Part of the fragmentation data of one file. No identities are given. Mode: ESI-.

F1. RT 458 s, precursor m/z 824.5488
61.9872 / 428, 78.9578 / 999,
96.9681 / 137, 223.0259 / 92,
226.9970 / 90, 281.2460 / 338,
282.2516 / 87, 301.0051 / 86,
331.2656 / 114, 339.1981 / 125

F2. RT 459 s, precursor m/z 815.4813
59.0127 / 292, 78.9577 / 999,
96.9589 / 299, 152.9946 / 607,
255.2322 / 329, 277.2144 / 710,
279.2316 / 390, 281.2464 / 243,
303.2303 / 524, 339.1981 / 241

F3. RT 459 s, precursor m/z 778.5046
78.9577 / 999, 79.9560 / 146,
96.9589 / 265, 152.9946 / 363,
241.2162 / 438, 255.2322 / 276,
281.2464 / 196, 301.0107 / 165,
325.1823 / 186, 339.1977 / 451

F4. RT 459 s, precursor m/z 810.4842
59.0127 / 94, 61.9871 / 110,
78.9576 / 999, 96.9681 / 109,
140.0106 / 80, 152.9940 / 177,
281.2464 / 127, 283.2622 / 107,
325.1823 / 114, 339.1956 / 159

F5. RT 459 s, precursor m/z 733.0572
61.9871 / 87, 78.9578 / 999,
96.9589 / 51, 152.9951 / 110,
168.0430 / 73, 226.9973 / 100,
255.2319 / 69, 281.2472 / 92,
301.2182 / 52, 339.1964 / 64

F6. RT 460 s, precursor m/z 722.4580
78.9578 / 750, 96.9589 / 169,
97.9296 / 273, 99.9248 / 245,
152.9946 / 264, 255.2323 / 999,
283.2622 / 162, 301.0331 / 205,
303.2318 / 147, 339.1981 / 170

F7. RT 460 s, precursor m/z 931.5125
78.9576 / 999, 96.9681 / 166,
152.9948 / 501, 229.2123 / 139,
241.0116 / 293, 281.2464 / 173,
283.2622 / 287, 301.0219 / 236,
325.1823 / 171, 339.1981 / 208

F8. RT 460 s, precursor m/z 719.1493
59.0127 / 140, 78.9577 / 999,
96.9589 / 174, 152.9944 / 267,
253.2174 / 160, 255.2312 / 234,
281.2472 / 228, 301.0219 / 164,
301.2173 / 210, 311.1673 / 156

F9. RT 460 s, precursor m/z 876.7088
78.9577 / 100, 96.9589 / 29,
152.9946 / 49, 183.0126 / 70,
301.0107 / 40, 311.1673 / 60,
325.1833 / 119, 339.1984 / 999,
339.3255 / 50, 340.1992 / 83

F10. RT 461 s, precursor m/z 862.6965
78.9576 / 294, 152.9944 / 142,
183.0121 / 99, 281.2464 / 108,
283.2629 / 200, 311.1682 / 143,
325.1821 / 999, 326.1855 / 96,
339.1980 / 809, 340.1995 / 81

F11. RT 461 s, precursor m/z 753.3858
78.9577 / 999, 80.9640 / 131,
96.9589 / 147, 96.9678 / 254,
109.0645 / 427, 152.9946 / 165,
241.0116 / 152, 283.2618 / 245,
301.0107 / 111, 311.1673 / 126

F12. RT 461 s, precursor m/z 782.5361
59.0127 / 282, 78.9577 / 999,
96.9589 / 319, 152.9952 / 474,
255.2327 / 580, 283.2622 / 421,
301.0219 / 310, 311.1673 / 280,
325.1823 / 279, 339.1981 / 371

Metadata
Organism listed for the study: Rattus norvegicus
Instrument: Thermo Q Exactive HF-X Orbitrap
Preparation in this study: Cells washed with PBS, quenched in methanol, extracted with methanol:water 4:1 by freeze-thaw, reconstituted in methanol:water 7:3. HSS T3 reversed-phase UPLC, Q Exactive HF-X, positive and negative ESI, full scan m/z 75-1000 with data-dependent MS2.
Method: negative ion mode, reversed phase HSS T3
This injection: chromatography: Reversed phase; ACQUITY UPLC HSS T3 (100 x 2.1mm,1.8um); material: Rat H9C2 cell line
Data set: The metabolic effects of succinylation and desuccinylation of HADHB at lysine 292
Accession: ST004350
